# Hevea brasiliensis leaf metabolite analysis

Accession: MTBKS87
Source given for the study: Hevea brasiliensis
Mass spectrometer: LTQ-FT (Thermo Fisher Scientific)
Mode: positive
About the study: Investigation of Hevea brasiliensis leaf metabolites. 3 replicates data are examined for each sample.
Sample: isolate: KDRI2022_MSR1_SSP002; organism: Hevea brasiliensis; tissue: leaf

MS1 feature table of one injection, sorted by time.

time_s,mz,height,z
1542,608.267,4.0e3,-
1542,405.710,2.9e3,-
1544,208.039,6.8e3,-
1546,591.205,1.4e4,1
1546,586.250,9.7e3,-
1546,379.100,8.5e3,-
1546,311.001,4.7e3,-
1546,822.911,3.9e3,-
1548,379.039,2.2e4,-
1548,304.635,8.3e3,-
1548,305.136,5.7e3,-
1548,405.459,4.5e3,-
1550,405.208,5.7e3,-
1550,553.930,5.3e3,-
1550,309.004,4.7e3,-
1552,477.171,3.2e3,-
1554,473.106,2.1e4,-
1554,387.202,1.8e4,-
1554,468.150,1.2e4,-
1554,471.154,6.9e3,-
1554,409.172,6.2e3,-
1554,405.196,5.1e3,-
1554,387.191,5.1e3,-
1554,387.199,3.4e3,-
1554,404.217,3.3e3,-
1556,451.119,5.0e3,-
1556,451.110,4.6e3,-
1558,236.184,1.5e4,-
1560,404.154,1.1e4,1
1560,608.775,2.8e3,-
1562,521.202,1.2e4,-
1562,586.249,1.1e4,-
1562,400.217,9.9e3,-
1562,561.173,4.8e3,-
1562,477.098,3.6e3,-
1563,379.038,2.2e4,1
1563,404.155,2.0e4,1
1563,556.239,1.7e4,1
1563,409.099,8.0e3,-
1563,249.206,7.5e3,-
1563,309.004,6.4e3,-
1563,208.039,6.2e3,-
1563,441.233,5.4e3,-
1563,623.165,4.1e3,-
1565,540.613,1.4e4,-
1565,591.205,1.2e4,-
1565,463.214,9.5e3,-
1565,252.099,6.5e3,-
1565,611.278,3.8e3,-
1565,298.189,3.6e3,-
1565,404.144,3.3e3,-
1567,467.144,1.6e4,-
1567,625.276,1.5e4,-
1567,307.994,1.4e4,1
1567,553.262,1.4e4,3
1567,304.641,1.1e4,2
1567,473.161,7.2e3,-
1567,305.142,6.0e3,-
1567,379.029,5.3e3,-
1567,266.233,4.9e3,-
1567,409.116,3.8e3,-
1567,535.131,3.7e3,-
1567,553.588,3.0e3,-
1569,469.354,2.2e4,1
1569,463.215,2.1e4,-
1569,441.233,1.4e4,-
1569,304.634,1.1e4,-
1569,843.456,9.6e3,-
1569,458.260,9.3e3,-
1569,464.086,9.2e3,-
1569,405.162,8.4e3,-
1569,491.336,8.3e3,1
1569,610.212,8.2e3,-
1569,621.216,6.1e3,-
1569,1103.703,5.5e3,-
1569,400.207,5.3e3,-
1569,415.448,5.0e3,-
1569,208.039,4.7e3,-
1569,659.231,4.2e3,-
1569,391.284,3.1e3,-
1571,641.272,3.5e3,-
1571,324.207,2.9e3,-
1572,361.089,6.6e3,-
1572,812.423,4.8e3,-
1572,272.191,4.3e3,-
1572,818.915,3.8e3,-
1572,339.100,3.4e3,-
1572,1118.640,2.8e3,-
1574,339.108,2.0e4,1
1574,236.184,1.7e4,-
1574,464.087,1.5e4,-
1574,1123.648,1.1e4,-
1574,250.571,9.7e3,-
1574,383.072,6.3e3,-
1574,423.090,4.4e3,-
1574,947.381,4.0e3,-
1576,309.004,5.6e3,-
1578,541.282,6.8e3,-
1580,1124.730,2.8e3,-
1582,432.280,4.3e3,-
1584,236.184,1.4e4,-
1584,305.136,5.9e3,-
1584,743.033,4.4e3,-
1584,821.893,3.3e3,-
1584,213.018,2.9e3,-
1584,203.096,2.8e3,-
1586,304.641,1.0e4,-
1586,570.827,7.3e3,-
1586,575.174,4.0e3,-
1587,1019.225,7.6e3,-
1587,208.039,5.7e3,-
1587,570.325,5.1e3,-
1587,822.410,4.9e3,-
1587,405.447,4.6e3,-
1587,312.998,3.0e3,-
1587,627.205,2.9e3,-
1587,635.297,2.8e3,-
1587,810.342,2.7e3,-
1589,591.205,1.9e4,1
1589,731.162,1.5e4,1
1589,540.947,1.2e4,-
1589,586.250,9.7e3,-
1589,753.144,8.0e3,-
1589,415.198,6.3e3,-
1589,821.390,3.0e3,-
1591,304.641,1.1e4,-
1591,304.634,9.5e3,-
1591,405.196,6.9e3,2
1591,405.208,6.1e3,-
1591,609.304,3.9e3,-
1591,469.361,3.0e3,-
1591,608.275,2.8e3,-
1593,311.001,5.1e3,-
1593,551.352,4.3e3,-
1593,773.215,3.3e3,-
1593,455.247,2.7e3,-
1595,381.036,1.1e4,-
1595,415.449,5.0e3,-
1595,553.931,4.8e3,-
1595,608.267,4.6e3,-
1595,579.270,4.3e3,-
1595,641.271,3.2e3,-
1595,612.290,3.2e3,-
1595,609.237,3.1e3,-
1595,376.047,3.0e3,-
1595,376.022,2.9e3,-
1597,304.635,7.4e3,-
1597,444.244,4.4e3,-
1597,819.987,3.2e3,-
1601,393.079,8.5e3,-
1601,405.207,7.0e3,2
1601,382.029,6.9e3,-
1601,832.398,3.7e3,-
1601,272.191,3.4e3,-
1601,541.615,3.1e3,-
1601,229.141,2.8e3,-
1605,388.124,1.0e4,-
1607,393.080,9.0e3,-
1607,249.206,7.3e3,-
1609,477.231,1.8e4,-
1609,773.214,1.2e4,1
1609,423.090,8.2e3,-
1609,472.275,7.8e3,-
1610,821.407,1.5e4,-
1610,579.150,1.3e4,-
1610,309.004,8.0e3,-
1610,889.197,4.1e3,-
1610,455.235,3.7e3,-
1612,236.184,1.9e4,-
1612,561.187,1.8e4,-
1612,867.214,1.2e4,1
1612,623.165,1.1e4,-
1612,821.893,5.2e3,-
1612,415.449,4.6e3,-
1612,359.748,3.6e3,-
1614,339.107,1.6e4,-
1614,561.173,1.5e4,1
1614,280.597,7.6e3,-
1614,556.218,7.0e3,-
1614,330.110,6.4e3,-
1614,311.001,6.4e3,-
1614,280.592,5.0e3,-
1614,298.189,3.8e3,-
1614,867.197,3.0e3,-
1617,271.188,1.6e4,-
1619,340.111,1.3e4,-
1619,339.100,9.7e3,-
1619,250.571,9.5e3,-
1619,383.072,5.7e3,-
1621,464.087,1.0e4,-
1621,470.357,7.2e3,-
1623,379.039,2.1e4,1
1623,411.197,6.1e3,-
1623,266.233,5.7e3,-
1625,406.243,1.5e4,1
1625,591.205,1.1e4,-
1625,249.206,8.4e3,-
1625,435.220,4.8e3,-
1625,405.458,4.2e3,-
1627,586.250,5.3e3,-
